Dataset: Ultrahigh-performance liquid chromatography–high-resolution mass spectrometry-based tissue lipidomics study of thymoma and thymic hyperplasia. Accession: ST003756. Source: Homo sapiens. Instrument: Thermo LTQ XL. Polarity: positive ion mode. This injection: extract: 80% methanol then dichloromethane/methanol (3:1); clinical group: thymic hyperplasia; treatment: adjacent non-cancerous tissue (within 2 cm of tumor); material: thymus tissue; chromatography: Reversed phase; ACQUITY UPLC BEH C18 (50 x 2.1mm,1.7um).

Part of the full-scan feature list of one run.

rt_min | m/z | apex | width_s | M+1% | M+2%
14.71 | 888.299 | 2.1e4 | 6 | 70 | 52
14.71 | 795.689 | 1.3e4 | 11 | - | -
14.71 | 873.262 | 1.0e4 | 6 | 75 | 88
14.71 | 661.641 | 1.0e4 | 45 | - | -
14.71 | 835.268 | 9.7e3 | 8 | 46 | 104
14.71 | 208.063 | 9.1e3 | 7 | - | -
14.71 | 834.188 | 8.2e3 | 5 | - | -
14.71 | 736.540 | 8.0e3 | 37 | - | -
14.71 | 208.313 | 7.5e3 | 7 | 44 | -
14.71 | 833.157 | 6.5e3 | 6 | - | -
14.71 | 859.248 | 6.4e3 | 5 | - | -
14.71 | 833.373 | 6.2e3 | 4 | - | -
14.71 | 208.562 | 5.1e3 | 6 | - | -
14.71 | 532.543 | 4.4e3 | 14 | - | -
14.71 | 793.672 | 3.8e3 | 22 | - | -
14.71 | 566.548 | 3.6e3 | 58 | - | -
14.71 | 617.931 | 2.9e3 | 25 | - | -
14.71 | 635.642 | 2.9e3 | 22 | - | -
14.73 | 196.853 | 1.2e4 | 3 | - | -
14.73 | 833.320 | 1.1e4 | 5 | 79 | 36
14.73 | 834.141 | 5.1e3 | 7 | - | -
14.73 | 429.111 | 3.8e3 | 8 | - | -
14.73 | 924.782 | 3.7e3 | 10 | - | -
14.73 | 617.919 | 3.0e3 | 8 | - | -
14.74 | 820.700 | 1.2e4 | 17 | 55 | -
14.74 | 198.734 | 6.8e3 | 13 | - | -
14.74 | 710.515 | 6.6e3 | 44 | - | -
14.74 | 312.016 | 6.1e3 | 55 | - | -
14.74 | 666.637 | 6.0e3 | 14 | - | -
14.74 | 823.664 | 5.2e3 | 7 | 51 | -
14.74 | 429.119 | 4.3e3 | 25 | - | -
14.74 | 910.745 | 3.8e3 | 45 | - | -
14.74 | 860.313 | 3.5e3 | 6 | - | -
14.76 | 718.595 | 1.2e4 | 33 | - | -
14.76 | 827.698 | 1.2e4 | 13 | - | -
14.76 | 640.621 | 7.8e3 | 10 | 44 | -
14.76 | 673.537 | 5.5e3 | 32 | - | -
14.76 | 540.533 | 4.7e3 | 11 | - | -
14.76 | 198.729 | 4.2e3 | 18 | - | -
14.76 | 133.104 | 4.0e3 | 82 | - | -
